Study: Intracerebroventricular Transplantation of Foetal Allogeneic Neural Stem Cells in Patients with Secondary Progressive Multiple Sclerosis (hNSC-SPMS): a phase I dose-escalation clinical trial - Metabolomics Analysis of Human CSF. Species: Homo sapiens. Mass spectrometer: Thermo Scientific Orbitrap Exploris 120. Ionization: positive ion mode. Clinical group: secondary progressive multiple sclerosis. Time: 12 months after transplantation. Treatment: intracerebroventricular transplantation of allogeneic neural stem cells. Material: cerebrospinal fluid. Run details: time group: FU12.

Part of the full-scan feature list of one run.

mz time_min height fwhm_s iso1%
171.1379 2.21 2.0e5 1 -
172.1695 2.21 1.6e5 1 -
785.1852 2.21 4.7e4 3 -
434.3056 2.21 4.4e4 5 -
185.1356 2.21 7.7e5 1 -
356.0691 2.21 7.3e5 1 -
167.1250 2.21 4.9e5 1 -
423.1991 2.21 3.2e5 1 -
772.0785 2.21 5.3e4 4 -
797.0818 2.21 5.1e4 4 -
200.9724 2.21 4.6e4 4 -
229.1410 2.21 4.4e4 8 -
413.2875 2.22 4.3e5 1 20
621.4189 2.22 4.2e4 2 -
298.3469 2.22 5.6e5 2 21
263.0815 2.22 4.5e5 1 -
190.0714 2.22 1.2e5 2 -
201.1849 2.22 9.0e4 1 -
188.0921 2.23 7.5e5 1 6
114.0735 2.23 5.2e5 2 -
167.0554 2.23 2.1e5 2 -
149.0448 2.23 1.6e5 2 -
189.0917 2.23 7.7e4 1 -
440.8694 2.23 5.0e4 5 -
209.9460 2.23 4.8e4 5 -
137.1326 2.23 2.1e5 1 -
179.1066 2.23 1.9e5 1 -
305.1724 2.23 1.6e5 1 -
140.0683 2.23 1.5e5 4 -
783.0692 2.24 7.6e4 5 -
798.5971 2.24 5.1e4 6 -
323.1466 2.24 1.5e5 2 -
90.0085 2.24 7.9e4 3 -
771.5768 2.24 4.9e4 5 -
209.1900 2.24 4.5e4 1 -
212.2009 2.25 3.3e5 1 -
369.2612 2.25 2.7e5 1 19
353.2299 2.25 1.4e5 3 23
329.2687 2.25 1.4e5 2 -
411.2718 2.25 1.1e5 3 -
